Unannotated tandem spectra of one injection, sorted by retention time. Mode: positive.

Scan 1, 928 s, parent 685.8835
(196.0222, 0.37) (374.2403, 0.57) (405.1187, 0.48) (413.3701, 0.63) (515.3152, 0.82) (530.2094, 0.51) (612.1163, 0.78) (617.4889, 0.71) (618.8664, 0.64) (629.4280, 0.50) (639.3343, 0.43) (640.2536, 1.00) (666.6471, 0.45) (674.5844, 0.47)

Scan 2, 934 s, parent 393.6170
(173.1086, 0.05) (199.0991, 0.08) (211.1910, 0.09) (225.1299, 0.04) (249.1644, 0.04) (251.1860, 0.12) (253.1478, 0.04) (267.1572, 0.22) (268.1560, 1.00) (269.1477, 0.35) (270.1493, 0.08) (283.1772, 0.04) (309.1799, 0.05) (335.2451, 0.14)

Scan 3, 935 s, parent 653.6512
(255.1460, 0.03) (271.1082, 0.11) (313.1797, 0.35) (314.2005, 0.08) (317.2116, 0.06) (318.1428, 0.01) (329.1729, 0.27) (330.1545, 0.04) (369.2038, 0.01) (371.2138, 1.00) (372.2132, 0.19) (373.1916, 0.04) (619.5097, 0.02) (647.3751, 0.01)

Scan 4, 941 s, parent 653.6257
(271.1574, 0.16) (272.1664, 0.02) (313.1269, 0.33) (314.3062, 0.05) (317.1949, 0.10) (329.1831, 0.30) (330.1703, 0.06) (371.2040, 1.00) (372.1934, 0.14) (373.2577, 0.05) (484.2380, 0.02) (573.3090, 0.02) (617.3928, 0.02) (634.1588, 0.02)

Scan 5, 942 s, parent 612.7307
(250.1982, 0.06) (355.1913, 0.22) (356.0334, 0.06) (362.2950, 1.00) (363.2707, 0.25) (482.5391, 0.11) (484.4754, 0.08) (493.3808, 0.07) (551.3898, 0.31) (552.4512, 0.07) (553.4148, 0.06) (575.3855, 0.08) (594.5000, 0.09) (595.4240, 0.04)

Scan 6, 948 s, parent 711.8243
(313.2786, 0.02) (329.1775, 0.09) (330.1417, 0.02) (371.2042, 0.32) (372.1823, 0.05) (373.2687, 0.02) (387.1940, 0.23) (388.2130, 0.04) (427.4168, 0.01) (429.2632, 1.00) (430.2250, 0.17) (431.2605, 0.05) (664.3328, 0.03) (676.3345, 0.01)

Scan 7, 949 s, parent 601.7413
(349.1854, 1.00) (350.1144, 0.24) (393.2618, 0.05) (394.3158, 0.03) (459.2418, 0.16) (460.3719, 0.06) (487.3536, 0.05) (545.4413, 0.07) (563.3124, 0.04) (583.2391, 0.05) (584.4862, 0.03) (585.2482, 0.03) (593.0223, 0.04) (599.3674, 0.18)

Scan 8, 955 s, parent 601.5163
(274.2100, 0.03) (319.2098, 0.03) (349.1633, 0.59) (350.2065, 0.06) (415.1636, 0.05) (459.2773, 0.05) (483.3586, 0.04) (527.2285, 0.05) (542.4608, 0.04) (545.1750, 0.03) (558.3481, 0.04) (563.3956, 0.09) (583.3840, 0.04) (599.4365, 1.00)

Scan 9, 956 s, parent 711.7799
(313.1399, 0.02) (329.1398, 0.14) (371.2160, 0.43) (372.2078, 0.08) (373.2116, 0.02) (387.1945, 0.22) (388.1917, 0.03) (389.2496, 0.02) (427.2375, 0.02) (429.2418, 1.00) (430.2363, 0.17) (431.2614, 0.03) (664.3560, 0.06) (668.2145, 0.02)

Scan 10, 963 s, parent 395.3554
(241.1810, 0.13) (251.2091, 0.21) (268.1634, 0.32) (269.1486, 1.00) (271.1770, 0.15) (283.1744, 0.15) (293.2184, 0.29) (307.2277, 0.14) (311.1946, 0.52) (325.2189, 0.18) (337.2081, 0.13) (375.2956, 0.27) (377.2834, 0.64) (378.2332, 0.14)

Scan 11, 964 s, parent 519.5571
(237.1005, 0.31) (382.3088, 0.05) (433.3263, 0.05) (437.1443, 0.04) (451.2820, 0.12) (463.2781, 0.07) (473.2504, 0.18) (474.2608, 0.12) (475.2883, 0.10) (477.3730, 1.00) (478.3687, 0.24) (500.2608, 0.05) (502.3309, 0.07) (517.2460, 0.04)

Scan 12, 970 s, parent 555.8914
(237.1362, 0.03) (273.1382, 0.03) (275.0499, 0.01) (323.3094, 0.02) (327.1812, 0.03) (371.1692, 0.03) (461.3728, 0.19) (462.3383, 0.06) (514.4332, 0.02) (519.4036, 1.00) (520.3904, 0.34) (521.4388, 0.05) (538.3493, 0.01) (540.3460, 0.02)

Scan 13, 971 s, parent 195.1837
(122.0527, 0.17) (135.0215, 0.54) (150.9925, 0.29) (151.1370, 0.19) (165.1340, 1.00) (175.1891, 0.29) (176.9587, 0.14) (178.8925, 0.06)

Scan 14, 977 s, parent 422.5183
(134.1122, 0.58) (148.1143, 0.09) (194.1042, 0.07) (195.0736, 0.10) (196.0656, 0.09) (238.0862, 0.07) (260.1843, 0.31) (274.1813, 0.14) (296.2074, 0.21) (322.2461, 0.11) (336.2340, 1.00) (337.2442, 0.42) (338.2677, 0.15) (377.1652, 0.09)

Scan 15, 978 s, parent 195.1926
(115.0207, 0.12) (116.0218, 0.24) (135.0430, 1.00) (149.0829, 0.08) (151.1850, 0.53) (153.1466, 0.16) (161.0090, 0.55) (163.1763, 0.15) (165.1687, 0.31) (175.0835, 0.78) (184.9541, 0.55)

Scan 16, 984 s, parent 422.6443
(134.0947, 0.50) (135.0762, 0.05) (148.0962, 0.18) (162.1676, 0.05) (196.0577, 0.08) (260.2028, 0.06) (274.2563, 0.06) (296.2626, 0.19) (322.1902, 0.08) (336.2320, 1.00) (337.2476, 0.37) (338.2712, 0.08) (350.2360, 0.07) (351.2732, 0.08)

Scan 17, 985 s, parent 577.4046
(237.1534, 0.10) (253.0962, 0.19) (295.1721, 0.48) (296.1672, 0.09) (325.3058, 0.03) (393.0932, 0.07) (394.2161, 0.06) (535.3516, 1.00) (536.3196, 0.36) (537.2909, 0.05) (558.3514, 0.04) (560.2788, 0.04) (561.2406, 0.04) (575.3142, 0.67)

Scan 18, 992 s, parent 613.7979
(237.1432, 0.02) (295.2138, 0.04) (331.0886, 0.04) (333.1886, 0.02) (356.0893, 0.02) (362.2791, 0.03) (519.3806, 0.27) (520.3911, 0.07) (577.3965, 1.00) (578.3854, 0.35) (579.3699, 0.07) (594.4047, 0.01) (596.4417, 0.02) (597.4845, 0.02)

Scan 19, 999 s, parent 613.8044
(295.1195, 0.03) (331.1058, 0.04) (357.1117, 0.01) (362.1774, 0.01) (415.2358, 0.02) (519.3830, 0.25) (520.3290, 0.06) (521.4246, 0.04) (577.3849, 1.00) (578.3599, 0.31) (579.4144, 0.06) (595.4641, 0.01) (596.4339, 0.02) (597.2439, 0.02)

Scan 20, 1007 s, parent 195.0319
(121.9904, 0.26) (135.1157, 0.65) (145.1156, 0.55) (151.0186, 0.62) (152.0955, 1.00) (161.0482, 0.09) (165.0595, 0.46) (175.2081, 0.19) (175.9279, 0.32)

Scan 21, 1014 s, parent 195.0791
(122.0193, 0.12) (139.9277, 0.12) (151.9907, 0.20) (165.0530, 1.00) (167.0835, 0.08) (175.0215, 0.20) (185.0207, 0.06)

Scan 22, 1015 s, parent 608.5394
(300.1886, 0.37) (354.3953, 0.35) (354.9934, 0.35) (456.5219, 0.23) (495.3014, 0.33) (551.3231, 0.39) (588.4458, 0.25) (589.3350, 0.33) (590.3744, 0.28) (591.3048, 0.23) (603.3225, 0.26) (604.3509, 0.36) (605.3972, 1.00) (606.3192, 0.48)

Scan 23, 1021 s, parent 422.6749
(134.1341, 0.05) (148.1049, 0.11) (162.0632, 0.02) (195.0805, 0.04) (296.1816, 0.06) (322.2307, 0.09) (323.2309, 0.03) (336.2457, 1.00) (337.2860, 0.34) (338.2883, 0.06) (350.3099, 0.12) (351.2444, 0.07) (352.2142, 0.02) (365.3002, 0.02)

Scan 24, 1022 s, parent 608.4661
(268.8823, 0.37) (354.3290, 0.74) (355.0017, 1.00) (365.1963, 0.32) (437.2097, 0.31) (480.1639, 0.33) (563.2581, 0.52) (571.2563, 0.39) (572.3363, 0.42) (588.4257, 0.53) (589.2535, 0.52) (590.3167, 0.48) (592.3889, 0.39) (606.3668, 0.74)

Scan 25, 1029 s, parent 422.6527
(134.1165, 0.09) (148.1107, 0.09) (195.1194, 0.15) (239.0519, 0.03) (296.1868, 0.04) (322.2654, 0.12) (323.2463, 0.04) (336.2452, 1.00) (337.2620, 0.30) (338.2448, 0.04) (350.3155, 0.07) (351.3074, 0.09) (377.2798, 0.07) (400.2024, 0.05)

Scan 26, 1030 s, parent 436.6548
(134.0891, 0.39) (148.1154, 0.16) (195.1040, 0.07) (310.2439, 0.10) (322.2736, 0.09) (336.2659, 0.57) (337.2433, 0.20) (350.2632, 1.00) (351.2501, 0.49) (352.2911, 0.07) (364.2996, 0.06) (365.3326, 0.08) (391.2547, 0.08) (418.4395, 0.11)

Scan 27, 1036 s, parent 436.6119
(134.1322, 0.22) (148.1276, 0.14) (195.1059, 0.08) (296.2454, 0.03) (310.2539, 0.04) (322.2294, 0.08) (336.2971, 0.56) (337.2444, 0.25) (350.2769, 1.00) (351.2935, 0.34) (352.2426, 0.05) (364.2948, 0.14) (365.3004, 0.07) (391.2369, 0.04)

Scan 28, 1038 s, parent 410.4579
(134.1163, 0.10) (162.0889, 0.34) (163.1224, 0.04) (190.0285, 0.63) (191.1015, 0.06) (195.1147, 0.05) (283.1279, 1.00) (284.1773, 0.20) (288.3341, 0.03) (289.0605, 0.29) (363.2352, 0.06) (391.2346, 0.03) (392.2047, 0.03) (393.3179, 0.03)

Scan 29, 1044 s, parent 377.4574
(183.0897, 0.09) (195.0745, 0.15) (211.1098, 0.09) (213.1676, 0.09) (251.1672, 0.52) (252.1590, 0.12) (253.1600, 0.21) (269.2186, 0.09) (283.2026, 0.17) (293.1813, 1.00) (294.2221, 0.24) (297.2258, 0.20) (307.1962, 0.21) (335.2242, 0.09)

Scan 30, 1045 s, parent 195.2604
(107.9278, 0.22) (117.1114, 0.48) (122.1110, 0.63) (134.0211, 0.21) (135.0313, 0.42) (137.0229, 0.12) (152.0838, 0.22) (160.9894, 0.15) (165.0514, 0.11) (175.1101, 0.29) (176.0582, 0.27) (177.0215, 0.25) (179.0218, 0.75) (184.9155, 1.00)

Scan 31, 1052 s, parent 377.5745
(157.0706, 0.13) (171.1368, 0.12) (183.0651, 0.11) (195.0168, 0.10) (197.1430, 0.11) (237.1165, 0.12) (250.1668, 0.09) (251.1148, 0.41) (253.1660, 0.24) (269.1923, 0.18) (283.1544, 0.09) (293.2007, 1.00) (297.1788, 0.11) (307.1665, 0.18)

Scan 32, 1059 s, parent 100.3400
(100.0430, 0.74) (100.5039, 1.00)

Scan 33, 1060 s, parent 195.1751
(135.0529, 0.34) (139.8970, 0.39) (148.0218, 0.45) (151.1155, 0.55) (151.8949, 0.52) (165.0017, 0.50) (165.9282, 0.55) (167.1151, 0.34) (169.8657, 0.31) (175.1158, 0.97) (179.0274, 1.00) (184.9043, 0.73)

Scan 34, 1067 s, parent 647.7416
(235.0382, 0.08) (291.0753, 0.12) (329.1812, 0.14) (337.2793, 0.06) (347.1182, 0.13) (385.1911, 0.26) (386.2184, 0.09) (441.2681, 1.00) (442.2724, 0.26) (535.2668, 0.07) (591.3529, 0.38) (592.3352, 0.11) (603.2570, 0.07) (629.3179, 0.08)

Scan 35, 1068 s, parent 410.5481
(134.1661, 0.06) (162.1321, 0.29) (163.1351, 0.04) (190.0527, 0.53) (191.0965, 0.13) (239.1055, 0.04) (242.9824, 0.04) (283.1571, 1.00) (284.1354, 0.21) (289.1039, 0.23) (377.3675, 0.08) (383.2121, 0.10) (389.8225, 0.04) (391.2227, 0.06)

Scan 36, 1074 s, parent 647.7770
(234.9759, 0.09) (291.0664, 0.10) (329.1921, 0.13) (347.1555, 0.22) (385.1727, 0.24) (386.2156, 0.09) (441.2433, 1.00) (442.2569, 0.21) (535.3416, 0.10) (591.3245, 0.37) (592.3240, 0.17) (603.2930, 0.09) (604.2614, 0.06) (629.2914, 0.13)

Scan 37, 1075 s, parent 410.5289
(134.1199, 0.08) (162.0838, 0.27) (190.0468, 0.54) (191.0427, 0.08) (283.1630, 1.00) (284.1211, 0.12) (285.1502, 0.03) (289.0823, 0.21) (290.1534, 0.03) (335.1895, 0.03) (377.3629, 0.03) (383.1938, 0.05) (391.2141, 0.11) (393.2902, 0.06)

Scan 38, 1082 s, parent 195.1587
(150.9940, 0.47) (152.8669, 0.39) (154.9024, 1.00) (165.0387, 0.77) (172.9594, 0.38) (175.0035, 0.86) (178.9283, 0.55) (184.9283, 0.68)

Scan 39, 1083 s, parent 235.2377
(131.0984, 0.24) (144.1072, 0.13) (147.1297, 0.35) (157.1018, 0.47) (159.1226, 0.93) (175.1307, 0.63) (176.0759, 0.32) (185.0686, 0.44) (189.1086, 0.97) (191.1387, 1.00) (193.1254, 0.20) (203.0818, 0.75) (207.0485, 0.29) (217.1157, 0.19)

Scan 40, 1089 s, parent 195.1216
(135.0980, 0.07) (151.0835, 0.21) (153.1158, 0.20) (165.1009, 1.00) (166.9761, 0.10) (175.0726, 0.26) (176.0794, 0.16) (179.0771, 0.13) (183.8154, 0.06) (193.2405, 0.20)

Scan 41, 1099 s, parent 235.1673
(131.1287, 0.30) (147.1165, 0.30) (157.1201, 0.63) (159.0836, 1.00) (161.0747, 0.19) (175.0872, 0.57) (176.1170, 0.36) (185.1046, 0.55) (189.0928, 0.78) (191.0906, 0.75) (193.1041, 0.30) (203.0602, 0.49) (207.1004, 0.27) (217.0375, 0.37)

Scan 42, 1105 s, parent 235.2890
(131.1363, 0.17) (147.1073, 0.32) (157.0811, 0.60) (159.1249, 0.75) (161.1055, 0.22) (175.0811, 0.79) (176.1274, 0.32) (185.0916, 0.65) (189.0994, 1.00) (191.1206, 0.76) (193.1017, 0.22) (203.0722, 0.52) (207.1126, 0.42) (217.0170, 0.44)

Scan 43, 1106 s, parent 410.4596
(134.0755, 0.08) (162.0766, 0.30) (190.0530, 0.72) (191.0445, 0.06) (217.0646, 0.06) (268.0074, 0.04) (282.1416, 0.05) (283.1502, 1.00) (284.1691, 0.19) (289.0936, 0.36) (334.1458, 0.05) (365.0141, 0.05) (388.3139, 0.04) (390.4555, 0.04)

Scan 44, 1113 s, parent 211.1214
(115.0740, 0.21) (123.0406, 1.00) (135.0300, 0.42) (141.0050, 0.41) (161.1207, 0.38) (163.0686, 0.45) (165.1734, 0.42) (175.0897, 0.47) (180.9866, 0.35) (182.9339, 0.21) (187.9595, 0.34) (193.0191, 0.85) (194.1183, 0.31) (201.9698, 0.42)

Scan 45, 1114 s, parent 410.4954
(162.0829, 0.32) (163.0224, 0.06) (190.0675, 0.68) (191.0507, 0.06) (216.9815, 0.04) (283.1450, 1.00) (284.1664, 0.17) (288.8375, 0.08) (289.0863, 0.19) (311.9802, 0.09) (331.1368, 0.04) (365.0017, 0.09) (379.1928, 0.05) (393.2361, 0.04)

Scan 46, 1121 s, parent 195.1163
(131.8650, 0.08) (133.1158, 0.10) (151.0887, 0.49) (152.0111, 0.27) (154.8967, 0.13) (161.9902, 0.08) (165.0937, 1.00) (174.9341, 0.57) (175.9438, 0.27) (176.9330, 0.39) (193.2431, 0.18)

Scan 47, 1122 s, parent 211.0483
(123.0475, 0.64) (131.0843, 0.12) (135.1687, 0.21) (138.1468, 0.22) (140.9708, 0.14) (149.0592, 0.12) (153.0591, 0.10) (165.1070, 0.16) (167.0699, 0.38) (175.0910, 0.36) (176.9550, 0.24) (191.0909, 0.29) (193.0431, 1.00) (200.2410, 0.19)

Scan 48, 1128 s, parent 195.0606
(119.0820, 0.10) (149.0534, 0.07) (150.9573, 0.36) (160.9940, 0.09) (165.0828, 1.00) (166.0235, 0.31) (171.0219, 0.08) (175.0456, 0.28) (175.8674, 0.36) (175.9576, 0.08) (176.9364, 0.50) (177.8359, 0.35) (179.1009, 0.24) (185.9591, 0.11)

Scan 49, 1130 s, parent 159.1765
(107.9946, 0.17) (113.0197, 0.09) (114.9824, 1.00) (141.9769, 0.82) (149.9449, 0.46)

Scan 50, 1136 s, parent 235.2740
(131.0685, 0.29) (147.1117, 0.44) (157.1014, 0.47) (159.1257, 1.00) (161.0754, 0.20) (175.1121, 0.69) (176.1004, 0.37) (179.1507, 0.20) (185.0769, 0.40) (189.1230, 0.88) (191.0829, 0.72) (203.1010, 0.60) (207.0546, 0.30) (217.0390, 0.29)

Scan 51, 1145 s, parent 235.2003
(131.0645, 0.24) (139.0889, 0.24) (144.1188, 0.25) (147.1010, 0.30) (157.1041, 0.53) (159.1434, 0.84) (175.1376, 0.72) (176.1327, 0.41) (189.1287, 1.00) (191.0849, 0.85) (193.0366, 0.27) (203.1153, 0.72) (207.0240, 0.34) (217.0752, 0.40)

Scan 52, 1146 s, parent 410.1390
(134.1043, 0.09) (162.0745, 0.34) (163.1418, 0.06) (190.0415, 0.65) (283.1668, 1.00) (284.1898, 0.23) (287.1740, 0.08) (288.8637, 0.12) (289.0870, 0.10) (381.2002, 0.06) (390.0929, 0.10) (391.1117, 0.13) (392.2324, 0.06) (393.2374, 0.12)

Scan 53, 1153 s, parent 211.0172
(123.0434, 0.30) (135.1145, 0.11) (140.9427, 0.22) (146.9289, 0.22) (151.1326, 0.23) (160.9593, 0.12) (162.9594, 0.19) (163.1928, 0.30) (167.1772, 0.08) (175.0531, 0.13) (177.0218, 0.39) (190.9979, 0.75) (191.9392, 0.32) (192.9790, 1.00)

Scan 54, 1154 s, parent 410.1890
(134.1246, 0.10) (162.0511, 0.33) (163.1202, 0.07) (190.0501, 0.57) (191.0056, 0.07) (259.2910, 0.04) (269.2212, 0.05) (283.1536, 1.00) (284.1635, 0.21) (287.2536, 0.04) (288.7715, 0.08) (289.0744, 0.19) (391.1599, 0.05) (393.3255, 0.09)

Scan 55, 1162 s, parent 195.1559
(124.1096, 0.06) (133.0527, 0.16) (135.1154, 0.07) (151.0955, 0.32) (152.1463, 0.06) (161.0206, 0.04) (165.0137, 0.51) (174.9898, 0.35) (175.9038, 1.00) (176.8547, 0.41) (177.9657, 0.04)

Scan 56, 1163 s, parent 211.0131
(122.9730, 0.87) (133.1150, 0.26) (153.0844, 0.40) (160.9552, 0.05) (163.0312, 0.02) (164.8349, 0.16) (165.1769, 0.37) (167.1428, 0.06) (176.8966, 0.36) (177.0986, 0.38) (190.9612, 1.00) (192.9591, 0.17) (207.9548, 0.07)

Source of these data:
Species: Fungi
Instrument: amaZon X
Preparation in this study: Crude extracts of fungal strains in pure culture analysed by UPLC-ESI-MS/MS on an amaZon X ion trap.
Sample: setting: root endosphere isolate; material: crude extract of pure fungal culture; method: UPLC-ESI-MS/MS, amaZon X
Title: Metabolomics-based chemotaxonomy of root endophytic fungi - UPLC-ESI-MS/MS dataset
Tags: Endophytes, Fungi
MassIVE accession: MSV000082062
